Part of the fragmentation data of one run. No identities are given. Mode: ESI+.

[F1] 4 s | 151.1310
[135.1032,100]
[134.0958,53]
[151.1304,47]
[136.1059,14]
[120.0780,14]
[93.0690,8]
[121.0776,8]
[116.0675,7]
[118.0636,7]
[122.0968,7]
[118.0778,7]
[132.0024,7]
[119.0735,7]
[139.0614,6]
[106.0655,6]
[148.1105,6]
[137.1079,5]
[104.0501,5]

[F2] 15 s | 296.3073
[296.3042,100]
[183.1905,28]
[251.9192,16]
[239.1686,15]
[190.9651,15]
[257.2517,14]
[184.1784,14]
[201.0478,14]
[225.9166,14]
[142.9702,13]
[256.8997,13]
[160.9778,13]
[128.9533,13]
[211.9979,13]
[158.9767,13]
[149.1319,12]
[166.9767,12]
[145.0528,11]

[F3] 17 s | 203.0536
[112.0283,100]
[203.0512,42]
[131.0000,33]
[156.0351,31]
[147.0298,20]
[156.9814,18]
[137.0434,18]
[158.9782,17]
[191.0182,11]
[88.0169,11]
[115.0086,10]
[160.0827,10]
[154.9509,10]
[135.0401,10]
[121.0294,10]
[133.0103,10]
[158.0490,10]
[101.0072,9]

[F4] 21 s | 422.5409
[131.0012,100]
[377.0184,72]
[205.0036,65]
[295.1972,62]
[309.9604,62]
[243.0313,61]
[397.0290,60]
[179.0000,59]
[189.0749,58]
[240.0404,57]
[112.9921,54]
[321.0350,53]
[110.9724,52]
[380.2044,51]
[386.0247,51]
[342.0170,50]
[106.9342,50]
[152.0601,49]

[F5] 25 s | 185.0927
[185.0891,100]
[97.9669,46]
[141.9581,44]
[139.0853,28]
[160.0238,26]
[150.9808,25]
[168.9904,25]
[169.0331,18]
[171.0058,16]
[143.9689,15]
[151.0555,15]
[158.0995,14]
[115.9645,14]
[157.0995,14]
[176.9476,13]
[114.0531,13]
[166.0574,13]
[145.9505,13]

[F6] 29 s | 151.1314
[135.1041,100]
[151.1303,32]
[134.0968,24]
[136.1047,16]
[120.0790,16]
[106.0664,6]
[135.0308,6]
[133.0309,6]
[110.0581,6]
[121.0900,5]
[148.1117,5]
[91.0525,5]
[96.0667,5]
[110.0333,5]
[128.0131,4]
[132.0088,4]
[135.0540,4]

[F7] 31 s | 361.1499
[207.0717,100]
[239.0361,17]
[290.0186,16]
[261.0213,16]
[98.9773,15]
[162.9355,14]
[215.0017,14]
[304.0254,14]
[314.0732,14]
[259.0284,14]
[248.0833,13]
[274.0773,13]
[283.1324,13]
[287.0472,13]
[315.1393,13]
[125.0247,13]
[318.0394,13]
[171.0568,12]

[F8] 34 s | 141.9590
[113.0295,100]
[112.0207,66]
[126.0389,31]
[114.0377,17]
[99.0287,13]
[98.0548,12]
[126.9637,10]
[98.0035,9]
[124.0053,9]
[140.0793,8]
[126.1174,5]

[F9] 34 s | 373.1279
[221.0883,100]
[155.0762,24]
[237.0572,24]
[257.0463,23]
[239.0441,23]
[162.0248,22]
[371.1303,21]
[301.0713,20]
[338.0167,18]
[302.0783,17]
[353.1226,17]
[189.0627,17]
[217.0229,15]
[328.9998,15]
[369.8830,15]
[219.0533,15]
[217.0563,15]
[161.1040,15]

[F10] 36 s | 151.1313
[135.1028,100]
[151.1299,25]
[134.0967,21]
[136.1070,20]
[120.0826,14]
[98.0272,6]
[107.0555,6]
[119.0712,6]
[105.0593,6]
[124.0718,5]
[122.0935,5]
[147.9892,5]
[132.1028,5]
[134.0773,5]
[110.0643,4]

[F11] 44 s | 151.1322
[135.1033,100]
[134.0956,68]
[151.1296,23]
[120.0798,19]
[136.1062,16]
[132.0033,12]
[104.0459,7]
[136.1278,7]
[108.0847,7]
[139.0260,7]
[104.0093,7]
[117.0583,6]
[124.0829,6]
[119.0708,6]
[148.1122,5]
[107.0474,5]
[109.0269,5]
[139.0612,5]

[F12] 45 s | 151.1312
[135.1027,100]
[134.0969,33]
[151.1308,29]
[136.1057,20]
[120.0798,12]
[132.0030,10]
[148.1103,8]
[115.0512,6]
[110.9408,5]
[107.0720,5]
[93.0669,5]
[107.0473,4]
[118.9691,4]

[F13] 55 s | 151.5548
[135.1031,100]
[134.0938,43]
[120.0805,21]
[136.1077,19]
[107.0720,8]
[108.0421,8]
[134.9501,8]
[118.0656,7]
[133.0010,7]
[93.0688,7]
[122.0165,7]
[115.9602,6]
[120.0504,6]
[149.1195,5]
[110.0037,5]
[132.0033,4]

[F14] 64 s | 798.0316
[175.0863,100]
[622.0258,56]
[157.0726,52]
[644.0037,25]
[118.0652,23]
[603.0273,19]
[131.0026,18]
[158.0601,17]
[345.2300,17]
[393.3902,15]
[444.0536,15]
[453.0085,14]
[501.9998,13]
[156.9480,13]
[522.5161,13]
[610.3558,13]
[681.8638,13]
[651.0546,12]

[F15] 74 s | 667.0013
[622.0291,100]
[623.0351,47]
[220.8745,15]
[351.9627,13]
[375.1027,13]
[592.8657,12]
[453.0294,12]
[260.9826,12]
[497.9855,11]
[270.9266,11]
[393.9744,11]
[384.8866,11]
[623.2556,11]
[466.9353,10]
[622.7141,10]
[644.6110,10]
[529.9069,9]
[328.8769,9]

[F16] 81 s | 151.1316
[135.1036,100]
[134.0965,28]
[132.0032,18]
[151.1311,18]
[120.0789,11]
[126.0459,11]
[136.1069,10]
[106.0653,9]
[123.0919,9]
[133.0033,8]
[107.0617,8]
[94.0873,8]
[128.9831,7]
[133.0791,7]
[95.0589,6]
[118.0635,6]
[122.0891,6]
[104.0114,6]

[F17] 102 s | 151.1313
[135.1048,100]
[134.0992,50]
[151.1297,35]
[132.0033,15]
[136.1071,12]
[121.0319,11]
[122.0275,10]
[125.0157,9]
[138.0492,9]
[149.0418,8]
[109.0851,8]
[139.0213,8]
[137.1132,8]
[133.0885,8]
[91.0505,7]
[136.8919,7]
[130.9616,6]

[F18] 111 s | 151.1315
[135.1026,100]
[134.0947,82]
[136.1073,48]
[151.1303,44]
[124.0364,14]
[131.0208,13]
[120.0777,13]
[110.9723,13]
[104.0520,13]
[107.9780,12]
[106.0653,12]
[119.0755,12]
[94.0641,11]
[132.0777,11]
[128.9899,10]
[132.0022,10]
[136.9384,10]
[122.0946,9]

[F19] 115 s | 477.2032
[283.1036,100]
[299.0904,53]
[281.0787,37]
[317.1016,32]
[271.0926,16]
[477.1977,13]
[254.0867,9]
[189.0693,7]
[219.1084,6]
[235.0756,5]
[281.9215,5]
[335.0923,5]
[461.2252,5]
[307.0623,5]
[461.1736,5]
[321.0955,5]
[265.1046,5]
[300.0996,5]

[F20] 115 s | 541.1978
[283.1039,100]
[317.0792,77]
[345.0754,65]
[299.0668,47]
[363.0867,41]
[335.0916,27]
[318.0870,16]
[346.6650,12]
[284.1108,11]
[346.0803,10]
[364.0851,9]
[207.0030,9]
[280.0933,8]
[346.0292,7]
[299.1069,7]
[316.0797,7]
[358.1316,7]
[457.2288,7]

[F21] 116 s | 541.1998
[283.1038,100]
[345.0750,36]
[299.0695,28]
[317.0793,24]
[363.0880,24]
[284.1083,21]
[335.0895,21]
[364.0912,10]
[346.0756,8]
[346.1602,7]
[318.0841,6]
[300.0724,5]

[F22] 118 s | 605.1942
[280.0954,100]
[363.0839,42]
[345.0741,35]
[410.1577,31]
[299.0678,29]
[281.0953,25]
[317.0761,21]
[410.6535,20]
[318.0813,17]
[346.0771,16]
[364.0891,14]
[335.0973,13]
[560.1892,11]
[378.1536,11]
[406.0813,11]
[509.1551,11]
[291.0431,11]
[347.0725,11]

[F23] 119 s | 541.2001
[283.1047,100]
[345.0758,31]
[317.0792,27]
[363.0862,15]
[299.0706,15]
[284.1069,13]
[335.0901,8]
[346.1572,5]
[318.0836,5]
[346.0773,4]

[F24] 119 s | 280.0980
[280.0945,100]
[261.1187,73]
[138.0236,32]
[219.1069,29]
[264.1592,25]
[145.0311,24]
[188.1046,24]
[239.0730,23]
[246.1280,23]
[195.1209,22]
[235.0742,22]
[157.0154,21]
[168.9963,21]
[179.1171,21]
[278.1117,20]
[197.0606,19]
[201.0462,19]
[174.0002,19]

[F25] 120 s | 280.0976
[280.0962,100]
[249.1156,23]
[136.0724,21]
[261.1199,19]
[193.0222,18]
[253.0766,14]
[135.1187,13]
[107.0468,12]
[233.0588,11]
[182.0750,11]
[233.1375,11]
[145.9746,11]
[271.1070,11]
[146.0539,10]
[154.0840,10]
[200.0387,10]
[219.1080,10]
[153.0661,10]

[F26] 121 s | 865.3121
[345.0741,100]
[605.1904,51]
[363.0845,45]
[606.1895,34]
[559.1853,26]
[364.0914,23]
[299.0657,23]
[335.0973,20]
[317.0780,19]
[318.0833,15]
[346.0765,12]
[666.1570,8]
[324.0538,7]
[472.0802,7]
[607.1973,7]
[273.0569,6]
[624.7922,6]
[255.1959,6]

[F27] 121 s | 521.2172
[261.1228,100]
[262.1250,20]
[136.0752,12]
[155.0813,5]
[233.1283,5]

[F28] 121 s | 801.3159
[280.0959,100]
[345.0748,58]
[410.1522,49]
[283.1052,41]
[317.0788,35]
[363.0873,32]
[410.6565,31]
[605.1876,25]
[299.0689,19]
[335.0880,18]
[541.1991,15]
[411.1510,15]
[540.2145,14]
[540.7090,12]
[346.0762,11]
[560.1923,10]
[261.1202,10]
[284.1091,10]

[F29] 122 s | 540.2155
[283.1049,100]
[363.0861,14]
[280.0966,12]
[345.0748,10]
[317.0797,7]
[335.0905,7]
[299.0682,5]
[284.1092,5]

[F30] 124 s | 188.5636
[168.0485,100]
[177.0560,87]
[159.0427,70]
[150.0374,33]
[107.0484,30]
[141.9545,22]
[166.0700,19]
[146.0535,16]
[97.9937,15]
[95.0880,14]
[139.0284,14]
[137.0479,14]
[136.0363,13]
[145.0455,13]
[183.0430,13]
[108.0067,13]
[156.0865,13]
[159.0016,13]

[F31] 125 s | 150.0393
[135.1046,100]
[134.0955,39]
[120.0775,23]
[132.0037,21]
[134.9383,16]
[135.1672,15]
[136.1081,15]
[103.0495,13]
[100.9531,12]
[124.0142,12]
[98.9654,11]
[88.0169,11]
[121.0884,11]
[128.9854,11]
[130.9659,10]
[87.1006,10]
[140.0039,9]
[128.8905,6]

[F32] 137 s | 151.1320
[135.1043,100]
[134.0949,44]
[151.1282,27]
[136.1063,15]
[108.0814,9]
[120.0799,8]
[119.0669,8]
[106.0592,8]
[128.0176,7]

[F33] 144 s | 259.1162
[259.1145,100]
[125.0692,18]
[136.0758,11]
[154.1235,11]
[257.0910,11]
[191.0365,10]
[223.0718,9]
[199.0519,9]
[214.9871,9]
[219.0123,9]
[237.0862,9]
[125.8896,9]
[162.9635,9]
[214.0689,8]
[141.0210,8]
[169.0170,8]
[173.1507,8]
[257.2378,8]

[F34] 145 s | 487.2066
[259.1142,100]
[260.1160,15]
[235.0619,14]
[252.0897,14]
[140.9168,12]
[250.0494,12]
[325.0374,12]
[463.0774,12]
[321.0740,12]
[261.1403,11]
[241.0804,11]
[300.1306,11]
[185.1276,11]
[301.1762,11]
[191.0200,10]
[306.0971,10]
[348.0461,10]
[301.0208,10]

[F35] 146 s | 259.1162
[259.1141,100]
[220.9457,12]
[235.1078,12]
[241.0825,12]
[198.0621,12]
[211.0051,10]
[107.0453,9]
[158.9390,9]
[219.2009,9]
[257.2484,9]
[242.0982,8]
[228.1476,8]
[201.1832,7]
[224.0985,7]
[235.0529,6]
[182.0912,6]
[215.9629,5]
[221.1203,5]

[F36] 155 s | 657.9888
[447.9988,100]
[361.9344,94]
[400.0656,79]
[436.2029,79]
[567.2009,79]
[341.9359,71]
[574.9673,69]
[601.9967,69]
[627.6758,69]
[244.1090,66]
[623.0325,66]
[401.0295,63]
[651.9945,63]
[510.6787,60]
[599.1484,59]
[488.1841,57]
[476.0277,56]
[525.9154,56]

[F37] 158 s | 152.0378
[150.1272,100]
[135.1033,35]
[136.1058,18]
[134.0954,15]
[116.9331,6]
[108.0918,5]
[139.0566,5]
[122.0936,5]
[128.0334,5]
[135.1326,5]
[136.1266,5]
[62.0668,4]
[132.0044,4]

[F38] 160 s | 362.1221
[181.0963,100]
[257.0784,41]
[303.0707,27]
[267.0448,23]
[248.0749,21]
[285.0582,19]
[229.0980,15]
[291.0671,12]
[331.0595,11]
[258.0775,10]
[237.0538,10]
[182.1023,9]
[268.0450,9]
[219.0434,8]
[172.0631,7]
[362.1234,7]
[266.0814,7]
[126.0684,6]

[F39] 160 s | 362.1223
[181.0961,100]
[257.0788,99]
[248.0708,38]
[303.0682,34]
[249.0751,26]
[267.0443,24]
[255.0672,23]
[229.0991,18]
[285.0589,18]
[360.3159,17]
[219.0434,15]
[332.0729,15]
[252.0773,15]
[259.0799,15]
[94.9814,14]
[133.1052,14]
[238.0527,14]
[315.2420,14]

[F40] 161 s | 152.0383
[135.1044,100]
[150.1274,93]
[136.1071,35]
[134.0961,30]
[152.0385,13]
[120.0800,12]
[150.1593,12]
[106.0736,12]
[105.0512,10]
[150.0105,10]
[128.0177,7]
[110.0623,6]

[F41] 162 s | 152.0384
[150.1273,100]
[135.1022,59]
[134.0954,50]
[150.0138,20]
[120.0787,19]
[122.0123,13]
[136.1045,12]
[108.0215,10]
[137.1133,10]
[134.1305,9]
[110.0247,9]
[110.9703,9]
[117.9317,7]
[134.0636,6]

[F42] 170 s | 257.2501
[130.0646,100]
[131.0771,20]
[241.1486,18]
[165.0561,13]
[193.9801,11]
[128.0469,11]
[187.1097,11]
[170.0562,10]
[195.1433,10]
[168.9317,10]
[224.1046,10]
[242.1633,10]
[219.1185,9]
[132.0778,9]
[136.0619,9]
[112.0737,9]
[188.0446,9]
[219.2098,9]

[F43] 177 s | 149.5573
[135.1051,100]
[134.0948,44]
[136.1083,39]
[120.0785,23]
[132.0014,17]
[134.0360,13]
[121.0929,13]
[117.0666,12]
[118.0657,9]
[108.0732,9]
[119.0734,8]
[135.0101,8]
[88.9530,7]
[106.0695,7]
[128.0177,6]
[137.1039,6]
[137.8320,6]
[122.0936,4]

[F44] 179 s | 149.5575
[135.1023,100]
[134.0948,61]
[136.1096,52]
[88.0151,27]
[132.0029,27]
[106.0644,15]
[118.0593,14]
[105.9507,13]
[127.0333,13]
[110.0414,12]
[120.0800,12]
[133.9945,12]
[128.0245,11]
[121.0929,11]
[130.0069,11]
[134.0591,10]
[133.1573,8]
[132.1556,5]

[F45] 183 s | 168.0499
[125.9879,100]
[149.9958,91]
[143.0701,88]
[142.0602,83]
[95.0453,72]
[109.0644,66]
[114.0097,62]

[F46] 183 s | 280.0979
[280.0976,100]
[265.0981,71]
[237.1000,61]
[152.0036,43]
[120.0788,41]
[209.1087,40]
[195.0892,33]
[196.0918,27]
[177.0588,25]
[195.0042,25]
[266.1047,24]
[228.0273,24]
[129.0804,23]
[131.0915,23]
[149.9861,23]
[150.0397,23]
[169.0506,22]
[216.0565,22]

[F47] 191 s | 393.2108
[393.2070,100]
[352.2059,12]
[311.0824,11]
[348.9985,11]
[329.9863,10]
[369.0149,10]
[277.9492,10]
[128.1145,10]
[338.1085,10]
[331.2057,9]
[158.0246,9]
[338.9983,9]
[107.9615,9]
[329.0650,9]
[360.0072,9]
[131.0004,9]
[181.1097,9]
[290.0324,9]

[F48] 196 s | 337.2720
[295.0942,100]
[313.1044,95]
[331.1173,58]
[267.0975,36]
[314.1078,26]
[285.1061,19]
[332.1168,13]
[157.0354,13]
[248.9493,11]
[263.0446,11]
[211.1488,11]
[302.1027,10]
[316.1400,10]
[179.0479,10]
[193.1356,10]
[279.1150,10]
[237.0189,9]
[271.1169,9]

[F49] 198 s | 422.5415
[211.1432,100]
[295.1968,24]
[212.1472,20]
[138.0891,16]
[311.9503,13]
[211.9748,13]
[145.0984,12]
[255.2119,12]
[112.9900,12]
[166.0419,12]
[304.8625,12]
[367.0869,12]
[382.9374,12]
[400.2171,12]
[100.9892,12]
[252.9691,12]
[339.1119,12]
[331.2075,11]

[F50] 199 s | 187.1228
[152.0644,100]
[161.0705,92]
[165.1376,75]
[143.0601,72]
[125.0478,59]
[173.0791,48]
[175.0773,38]
[164.0754,36]
[134.0552,30]
[109.9903,30]
[171.0896,28]
[136.0086,27]
[144.0560,24]
[187.1245,24]
[155.0710,22]
[146.0602,19]
[125.9857,19]
[133.0379,19]

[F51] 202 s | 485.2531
[485.2478,100]
[483.2576,72]
[275.1183,26]
[465.2355,22]
[211.1418,21]
[162.0258,20]
[462.5649,19]
[138.1298,17]
[255.1080,17]
[291.1342,16]
[352.1601,15]
[179.0598,14]
[275.0873,14]
[183.1496,14]
[233.1241,14]
[445.2310,14]
[273.1150,12]
[265.1303,12]

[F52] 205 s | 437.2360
[437.2335,100]
[249.9898,16]
[418.5120,13]
[418.0197,12]
[368.0941,12]
[371.9031,11]
[250.0905,11]
[390.2744,11]
[226.9228,10]
[178.0613,10]
[295.1865,10]
[349.0086,10]
[165.1251,10]
[346.9926,10]
[369.0898,9]
[330.8834,9]
[392.0180,9]
[320.9994,8]

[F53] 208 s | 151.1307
[135.1031,100]
[151.1296,35]
[134.0978,21]
[132.0013,13]
[149.1148,10]
[132.0824,8]
[108.9024,7]
[120.0799,7]
[136.1092,7]
[136.0868,7]
[148.1104,7]
[110.0122,6]
[103.9648,6]
[107.0824,6]
[119.0786,6]
[149.0103,6]
[94.0661,6]
[118.9822,6]

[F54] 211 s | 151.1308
[135.1033,100]
[134.0959,40]
[136.1066,32]
[151.1314,27]
[132.0062,20]
[121.0667,10]
[135.1558,10]
[121.0820,9]
[106.0695,9]
[120.0799,9]
[118.0658,8]
[105.0655,8]
[130.0069,8]
[132.0847,8]
[122.0931,7]
[103.0496,7]
[128.0200,7]
[128.9855,6]

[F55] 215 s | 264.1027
[264.0998,100]
[217.0767,10]
[245.1269,10]
[262.0991,8]
[142.0247,6]
[154.0718,6]
[169.0016,6]
[175.0599,6]
[230.0757,6]
[134.9870,6]
[227.1208,6]
[97.0493,6]
[113.0027,6]
[198.0538,5]
[91.0563,5]
[151.0483,5]
[159.0093,5]
[135.0379,5]

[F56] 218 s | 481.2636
[481.2594,100]
[226.0004,12]
[313.1360,12]
[346.0702,12]
[252.9311,11]
[230.1270,11]
[271.0613,11]
[193.9989,10]
[407.1346,10]
[295.1899,9]
[441.3139,9]
[217.8859,9]
[273.1163,9]
[459.2783,9]
[118.9347,9]
[370.8327,9]
[433.1493,9]
[419.9719,8]

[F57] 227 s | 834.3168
[590.1918,100]
[345.0517,90]
[364.0803,86]
[346.0687,72]
[317.0564,44]
[299.0496,37]
[543.1682,37]
[283.0749,34]
[301.0858,33]
[591.1942,30]
[589.1751,20]
[365.0828,17]
[347.0641,17]
[319.0951,14]
[545.1605,11]
[544.1729,10]
[300.0467,10]
[592.1976,9]

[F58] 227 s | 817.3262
[329.0800,100]
[573.1984,77]
[301.0846,60]
[347.0901,50]
[283.0747,48]
[330.0875,38]
[574.2065,29]
[348.0967,27]
[319.0968,23]
[527.1941,22]
[575.2058,13]
[528.2006,12]
[302.0885,10]
[592.2244,8]
[320.0938,7]
[571.1746,6]
[332.0868,6]
[333.0685,5]

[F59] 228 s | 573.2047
[329.0818,100]
[283.0734,68]
[301.0873,65]
[347.0913,37]
[330.0859,31]
[302.0904,25]
[452.5483,25]
[319.0944,24]
[453.0545,20]
[320.1059,19]
[303.0894,18]
[348.0894,14]
[267.1110,14]
[259.1151,13]
[328.0657,12]
[219.9146,11]
[513.0878,11]
[301.9263,11]

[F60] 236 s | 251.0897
[233.1194,100]
[157.0504,94]
[227.0548,92]
[199.9516,90]
[194.0079,87]
[194.9321,86]
[238.9962,84]
[144.0192,79]
[116.0482,77]
[197.1222,75]
[217.0553,68]
[249.1116,62]
[249.0341,58]
[249.1597,58]
[229.0202,57]
[207.0403,56]
[210.9069,56]
[211.9139,55]

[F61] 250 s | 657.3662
[657.3680,100]
[239.1501,14]
[264.9362,13]
[430.0566,13]
[442.2551,12]
[428.0119,12]
[514.9875,12]
[426.0584,12]
[399.9066,12]
[564.0867,12]
[624.0466,11]
[584.0655,11]
[183.0297,11]
[276.9647,11]
[535.8800,11]
[372.2486,10]
[513.1916,10]
[382.0188,10]

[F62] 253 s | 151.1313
[135.1025,100]
[134.0957,32]
[151.1299,22]
[120.0794,21]
[136.1072,14]
[93.0747,7]
[137.1102,5]
[130.0659,5]
[105.0574,5]
[132.0801,4]
[119.0800,4]

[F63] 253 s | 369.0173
[330.0035,100]
[255.9628,83]
[289.9409,75]
[214.0865,74]
[229.9277,74]
[350.0027,71]
[166.0881,70]
[351.0043,69]
[337.9804,68]
[237.9913,67]
[358.0227,67]
[351.0975,66]
[62.9038,65]
[151.0727,65]
[204.0217,64]
[246.0251,64]
[255.1102,64]
[195.1433,63]

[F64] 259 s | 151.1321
[135.1040,100]
[134.0962,32]
[151.1303,25]
[120.0812,12]
[136.1084,12]
[122.1003,6]
[135.1420,5]
[137.1436,5]
[107.0713,5]
[119.0355,5]
[117.0559,5]
[128.9822,4]
[149.1157,4]
[110.9745,4]
[135.8996,4]
[114.9339,4]
[100.9592,4]

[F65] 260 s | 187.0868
[187.0869,100]
[160.0893,21]
[134.0959,21]
[145.9339,20]
[158.0820,18]
[120.0470,17]
[165.0269,14]
[169.0721,14]
[116.0783,14]
[123.0919,13]
[127.9727,13]
[155.0690,13]
[97.9879,13]
[111.9768,13]
[131.0005,13]
[172.0658,13]
[146.0661,12]
[170.0615,12]

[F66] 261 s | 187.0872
[187.0850,100]
[120.0445,17]
[91.0563,14]
[118.9715,14]
[172.0579,12]
[184.9654,12]
[125.0204,12]
[104.0460,11]
[109.0624,11]
[106.9075,11]
[132.0802,11]
[152.0553,11]
[129.8935,11]
[106.0696,11]
[104.1232,10]
[130.9595,10]
[145.9492,10]
[146.0637,10]

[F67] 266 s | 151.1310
[135.1038,100]
[134.0979,60]
[151.1311,53]
[136.1075,30]
[132.0020,21]
[120.0802,19]
[106.0634,7]
[109.9413,7]
[110.0122,7]
[135.0831,7]
[119.0735,7]
[149.0177,6]
[134.9801,4]

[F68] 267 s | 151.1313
[135.1038,100]
[134.0959,35]
[151.1287,32]
[136.1063,31]
[120.0805,11]
[119.0648,6]
[108.0733,6]
[122.0959,5]
[110.9746,4]
[109.0915,4]
[121.0777,4]

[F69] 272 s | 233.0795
[233.0757,100]
[179.0533,9]
[193.9999,9]
[174.9994,7]
[149.0153,7]
[203.1330,7]
[145.0385,7]
[157.0769,7]
[166.0164,7]
[189.0586,6]
[190.9542,6]
[207.0576,6]
[165.0153,6]
[119.0692,5]
[169.1026,5]
[145.0121,5]
[118.0659,5]
[172.9310,5]

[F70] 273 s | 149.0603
[135.1040,100]
[134.0971,25]
[120.0816,19]
[136.1078,11]
[149.0616,6]
[133.9347,6]
[124.0113,6]
[132.0003,6]
[114.9510,5]
[106.0593,5]
[125.0382,5]
[132.0824,5]
[130.0070,5]
[119.0713,5]
[130.9504,4]
[106.0038,4]

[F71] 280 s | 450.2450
[450.2416,100]
[247.9237,17]
[265.1113,15]
[101.9837,15]
[136.9223,15]
[272.0945,14]
[359.2543,13]
[215.0691,12]
[323.2264,12]
[322.1630,11]
[305.2484,11]
[282.1256,10]
[205.0464,10]
[388.8879,10]
[439.2512,10]
[212.1111,10]
[391.9197,10]
[410.1762,9]

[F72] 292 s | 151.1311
[135.1042,100]
[134.0966,40]
[151.1306,27]
[136.1088,19]
[120.0815,19]
[132.0010,13]
[122.0950,6]
[107.0722,6]
[106.0594,5]
[121.0865,5]
[90.9804,5]
[105.0534,5]
[110.0081,5]
[117.0646,5]
[123.0655,5]
[133.0862,4]
[140.0655,4]

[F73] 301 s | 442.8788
[275.8893,100]
[273.8873,72]
[441.2902,38]
[293.9008,32]
[291.9063,24]
[108.9047,24]
[353.0731,20]
[106.9053,19]
[275.8431,19]
[275.9225,17]
[295.9242,17]
[401.2770,16]
[275.9655,15]
[292.9035,15]
[320.0945,14]
[385.2387,13]
[233.8828,13]
[440.8756,13]

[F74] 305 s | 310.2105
[250.1774,100]
[251.1801,23]
[239.0826,8]
[127.1052,6]
[130.0706,5]
[131.0026,5]
[205.0067,5]
[218.1123,5]
[252.9060,5]
[258.9744,5]
[191.0451,5]
[245.0462,5]
[252.9503,5]
[212.0011,5]
[262.9029,5]
[121.0646,5]
[258.8655,5]
[173.1038,4]

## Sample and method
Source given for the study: mixed oral bacterial isolates
Instrument: maXis
Material: biofilm extract
Title: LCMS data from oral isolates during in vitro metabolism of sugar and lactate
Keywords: oral bacteria
